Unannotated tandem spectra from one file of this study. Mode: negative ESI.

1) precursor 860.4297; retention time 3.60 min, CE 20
96.9612 = 100

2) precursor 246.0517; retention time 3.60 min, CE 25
83.0504 = 5; 86.0249 = 4; 188.0928 = 100; 189.0964 = 9; 192.9101 = 4

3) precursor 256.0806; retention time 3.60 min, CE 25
83.0504 = 6; 86.0249 = 4; 188.0928 = 100; 189.0964 = 10; 219.8456 = 9

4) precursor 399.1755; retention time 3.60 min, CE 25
188.0931 = 100; 189.0967 = 7

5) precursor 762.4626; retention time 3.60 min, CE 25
304.1877 = 1; 414.2252 = 2; 457.2686 = 1; 591.3713 = 1; 715.4718 = 4; 716.4760 = 1; 762.4611 = 100

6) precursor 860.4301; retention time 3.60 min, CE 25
96.9613 = 100

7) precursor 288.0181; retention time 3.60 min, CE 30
100.9339 = 9; 116.9287 = 34; 196.0066 = 11; 198.0224 = 36; 205.9915 = 6; 208.0072 = 30; 210.9938 = 6; 239.9964 = 27; 242.0122 = 100; 243.0152 = 9

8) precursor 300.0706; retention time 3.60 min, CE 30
60.9934 = 6; 88.9883 = 67; 89.0245 = 5; 167.0328 = 5; 188.0929 = 28; 208.0592 = 70; 209.0627 = 5; 210.0748 = 100; 211.0786 = 6; 254.8569 = 5

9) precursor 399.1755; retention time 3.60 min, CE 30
188.0930 = 100; 189.0965 = 7

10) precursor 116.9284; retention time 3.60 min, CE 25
71.0501 = 2; 99.9256 = 36; 116.9283 = 100

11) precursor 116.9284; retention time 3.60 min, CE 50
99.9255 = 100

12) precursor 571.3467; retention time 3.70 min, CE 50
81.0353 = 8; 83.0510 = 74; 186.1617 = 17; 212.1409 = 37; 230.1515 = 100; 231.1551 = 8; 340.1882 = 15; 341.2305 = 8; 443.2985 = 38; 444.3019 = 6

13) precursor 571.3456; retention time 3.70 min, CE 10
571.3447 = 100

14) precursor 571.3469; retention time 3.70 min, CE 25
96.9604 = 1; 340.1878 = 2; 360.9525 = 1; 443.2996 = 2; 571.3457 = 100

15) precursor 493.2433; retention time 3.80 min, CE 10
493.2424 = 100

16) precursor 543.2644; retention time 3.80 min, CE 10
475.2763 = 100; 476.2794 = 17; 497.2585 = 28; 498.2612 = 4; 543.2634 = 54

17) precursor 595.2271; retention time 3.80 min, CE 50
83.0510 = 9; 96.9608 = 100; 286.1779 = 4; 304.1884 = 15; 475.2776 = 15

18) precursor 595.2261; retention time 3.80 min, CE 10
96.9597 = 6; 475.2763 = 10; 528.1861 = 3; 549.1994 = 4; 595.2253 = 100

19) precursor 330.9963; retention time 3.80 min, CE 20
148.9187 = 5; 172.9765 = 5; 218.8680 = 4; 218.9821 = 27; 262.8926 = 5; 263.0083 = 100; 264.0117 = 5; 286.9149 = 6

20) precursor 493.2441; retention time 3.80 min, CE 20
457.2665 = 30; 458.2701 = 5; 493.2431 = 100

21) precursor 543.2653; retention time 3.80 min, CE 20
475.2772 = 100; 476.2803 = 19; 497.2592 = 18

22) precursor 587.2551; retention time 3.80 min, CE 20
88.9888 = 14; 475.2773 = 100; 476.2804 = 18; 497.2593 = 27; 587.2538 = 6

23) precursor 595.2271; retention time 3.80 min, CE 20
96.9608 = 82; 475.2773 = 100; 476.2804 = 18; 595.2262 = 28

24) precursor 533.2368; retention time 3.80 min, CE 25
475.2772 = 100; 476.2801 = 18; 497.2589 = 9; 533.2363 = 10

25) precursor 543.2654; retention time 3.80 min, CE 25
475.2772 = 100; 476.2803 = 17; 497.2593 = 16

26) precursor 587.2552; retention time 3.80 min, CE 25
88.9888 = 15; 475.2774 = 100; 476.2806 = 19; 497.2592 = 27; 498.2618 = 5; 529.1969 = 6

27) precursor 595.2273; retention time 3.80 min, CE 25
96.9608 = 92; 475.2774 = 100; 476.2806 = 18; 595.2264 = 4

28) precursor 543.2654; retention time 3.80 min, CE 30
475.2772 = 100; 476.2802 = 18; 497.2592 = 12

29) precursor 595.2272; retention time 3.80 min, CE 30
96.9607 = 100; 475.2773 = 95; 476.2799 = 16

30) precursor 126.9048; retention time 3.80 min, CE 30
83.9306 = 1; 126.9047 = 100

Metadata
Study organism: Homo sapiens
Dataset: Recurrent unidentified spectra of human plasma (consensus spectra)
